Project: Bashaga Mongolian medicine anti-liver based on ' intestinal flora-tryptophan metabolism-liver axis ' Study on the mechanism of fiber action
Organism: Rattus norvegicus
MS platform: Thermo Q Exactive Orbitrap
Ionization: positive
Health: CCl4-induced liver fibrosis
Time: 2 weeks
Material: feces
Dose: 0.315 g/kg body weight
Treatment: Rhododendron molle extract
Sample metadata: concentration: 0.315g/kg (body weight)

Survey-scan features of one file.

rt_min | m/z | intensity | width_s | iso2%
8.00 | 311.2578 | 2.5e6 | 9 | -
8.00 | 297.2423 | 1.9e6 | 11 | -
8.00 | 344.3522 | 1.8e6 | 11 | -
8.00 | 293.2473 | 1.4e6 | 24 | -
8.00 | 261.2212 | 1.1e6 | 9 | -
8.00 | 370.2950 | 9.9e5 | 9 | -
8.00 | 437.3411 | 8.0e5 | 13 | -
8.00 | 433.3311 | 5.6e5 | 13 | -
8.00 | 243.2107 | 5.5e5 | 13 | -
8.04 | 401.3412 | 1.5e6 | 11 | -
8.04 | 454.3887 | 9.7e5 | 11 | -
8.07 | 431.3118 | 1.6e6 | 11 | -
8.07 | 387.2892 | 1.2e6 | 9 | -
8.07 | 455.3516 | 9.0e5 | 33 | -
8.07 | 353.2681 | 8.1e5 | 18 | -
8.07 | 393.2611 | 4.8e5 | 20 | -
8.07 | 369.3151 | 3.5e5 | 11 | -
8.07 | 387.2527 | 3.1e5 | 9 | -
8.07 | 467.3145 | 2.4e5 | 22 | -
8.11 | 170.0601 | 1.3e6 | 9 | -
8.11 | 427.3206 | 1.3e6 | 15 | -
8.11 | 626.3656 | 1.1e6 | 9 | -
8.11 | 455.3153 | 1.1e6 | 11 | -
8.11 | 578.3473 | 9.9e5 | 9 | -
8.11 | 429.3365 | 9.7e5 | 11 | -
8.11 | 369.2787 | 6.3e5 | 11 | -
8.11 | 200.2283 | 4.9e5 | 61 | -
8.11 | 481.3289 | 4.8e5 | 15 | -
8.11 | 502.2899 | 3.2e5 | 9 | -
8.11 | 421.3099 | 3.1e5 | 15 | -
8.11 | 437.3050 | 2.9e5 | 15 | -
8.15 | 543.2911 | 7.5e5 | 18 | -
8.15 | 407.3154 | 4.8e5 | 7 | -
8.15 | 321.2421 | 2.9e5 | 28 | -
8.15 | 565.2730 | 2.6e5 | 17 | -
8.15 | 405.3150 | 2.4e5 | 26 | -
8.15 | 373.2372 | 2.2e5 | 17 | -
8.15 | 412.3290 | 1.9e5 | 24 | -
8.18 | 355.2630 | 2.2e6 | 11 | -
8.18 | 554.4202 | 1.2e6 | 11 | -
